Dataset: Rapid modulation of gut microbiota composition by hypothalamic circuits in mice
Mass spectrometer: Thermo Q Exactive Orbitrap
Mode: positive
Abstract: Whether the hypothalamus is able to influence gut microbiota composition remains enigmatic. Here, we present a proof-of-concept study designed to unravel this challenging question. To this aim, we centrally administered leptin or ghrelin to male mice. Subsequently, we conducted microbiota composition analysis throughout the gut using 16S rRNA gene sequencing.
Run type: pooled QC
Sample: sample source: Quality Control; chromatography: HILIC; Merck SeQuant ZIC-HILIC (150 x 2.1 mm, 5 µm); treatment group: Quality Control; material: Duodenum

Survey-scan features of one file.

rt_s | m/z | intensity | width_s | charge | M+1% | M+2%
630 | 311.0725 | 7.7e5 | 13 | - | - | -
630 | 127.0502 | 5.1e5 | 13 | - | - | -
630 | 162.1295 | 4.1e5 | 19 | - | - | -
630 | 102.0914 | 4.0e5 | 850 | - | - | -
630 | 162.0871 | 3.5e5 | 9 | - | - | -
630 | 162.1393 | 2.5e5 | 22 | - | - | -
630 | 145.1336 | 1.0e5 | 58 | - | - | -
634 | 103.0390 | 1.3e6 | 22 | - | - | -
634 | 130.1591 | 9.1e5 | 506 | - | - | -
634 | 84.0808 | 8.6e5 | 19 | - | - | -
634 | 184.0941 | 7.6e5 | 13 | - | - | -
634 | 357.2489 | 5.6e5 | 13 | - | - | -
634 | 62.0603 | 5.5e5 | 32 | - | - | -
634 | 134.0812 | 4.9e5 | 25 | - | - | -
634 | 144.0654 | 4.3e5 | 25 | - | - | -
634 | 88.1120 | 4.0e5 | 44 | - | - | -
634 | 331.1969 | 2.8e5 | 22 | - | - | -
634 | 116.1069 | 2.7e5 | 70 | - | - | -
634 | 79.0416 | 2.4e5 | 138 | - | - | -
634 | 616.3284 | 2.4e5 | 13 | - | - | -
634 | 323.2172 | 2.1e5 | 13 | - | - | -
634 | 318.1653 | 1.8e5 | 28 | - | - | -
634 | 100.1117 | 1.8e5 | 22 | - | - | -
634 | 85.0278 | 1.6e5 | 16 | - | - | -
634 | 67.0292 | 1.6e5 | 160 | - | - | -
634 | 158.0680 | 1.4e5 | 29 | - | - | -
634 | 106.0525 | 1.4e5 | 35 | - | - | -
634 | 151.0965 | 1.4e5 | 22 | - | - | -
634 | 153.0659 | 1.2e5 | 35 | - | - | -
634 | 83.0660 | 1.0e5 | 42 | - | - | -
634 | 377.3238 | 9.2e4 | 54 | - | - | -
634 | 92.0368 | 8.2e4 | 38 | - | - | -
634 | 81.0336 | 7.6e4 | 51 | - | - | -
637 | 137.0458 | 1.3e6 | 48 | 1 | 16 | 11
637 | 162.0560 | 1.1e6 | 25 | - | - | -
637 | 260.1601 | 9.5e5 | 19 | - | - | -
637 | 100.0756 | 8.6e5 | 32 | - | - | -
637 | 243.1825 | 8.5e5 | 13 | - | - | -
637 | 303.1659 | 8.2e5 | 16 | - | - | -
637 | 108.0682 | 7.0e5 | 131 | - | - | -
